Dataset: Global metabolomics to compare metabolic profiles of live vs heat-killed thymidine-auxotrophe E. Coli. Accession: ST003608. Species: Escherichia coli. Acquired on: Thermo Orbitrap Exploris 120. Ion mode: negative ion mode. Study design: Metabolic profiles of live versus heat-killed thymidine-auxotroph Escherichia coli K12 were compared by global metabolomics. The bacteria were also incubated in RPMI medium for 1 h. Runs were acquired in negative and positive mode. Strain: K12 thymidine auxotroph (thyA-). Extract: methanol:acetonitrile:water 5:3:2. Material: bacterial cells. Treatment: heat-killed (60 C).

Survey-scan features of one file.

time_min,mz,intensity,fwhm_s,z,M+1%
2.94,336.966,1.0e5,8,-,-
2.94,403.325,6.9e4,2,-,-
2.95,80.167,3.8e5,2,-,-
2.95,779.461,1.9e5,4,-,-
2.95,146.035,1.4e5,2,-,-
2.95,315.254,1.1e5,3,-,-
2.95,547.235,1.4e5,5,-,-
2.95,80.279,1.1e5,3,-,-
2.95,413.231,1.1e5,8,-,-
2.95,423.252,8.4e4,1,-,-
2.95,366.250,8.0e4,4,-,-
2.96,509.387,4.8e5,46,-,-
2.96,394.299,3.4e5,2,-,-
2.96,847.443,2.8e5,2,1,59
2.96,677.585,2.2e5,15,-,-
2.96,807.475,2.2e5,3,-,-
2.96,411.234,1.8e5,8,-,-
2.96,202.970,1.8e5,13,-,-
2.96,760.511,1.6e5,5,-,-
2.96,365.240,1.5e5,6,-,-
2.96,535.413,1.5e5,6,-,-
2.96,474.388,1.4e5,3,-,-
2.96,91.816,1.3e5,4,-,-
2.96,583.431,1.3e5,5,-,-
2.96,429.245,1.2e5,15,-,-
2.96,83.281,1.2e5,2,-,-
2.96,94.981,1.1e5,2,-,-
2.96,256.236,1.0e5,5,-,-
2.96,662.378,1.0e5,3,-,-
2.96,568.364,9.4e4,2,-,-
2.96,186.881,8.0e4,1,-,-
2.96,266.151,1.2e5,7,-,-
2.96,91.567,7.5e4,10,-,-
2.96,677.519,1.6e5,3,-,-
2.96,366.284,1.4e5,3,-,-
2.96,149.995,1.2e5,5,-,-
2.96,564.250,1.1e5,7,-,-
2.96,288.073,9.4e4,2,-,-
2.97,160.868,2.2e5,8,-,-
2.97,85.949,1.9e5,2,-,-
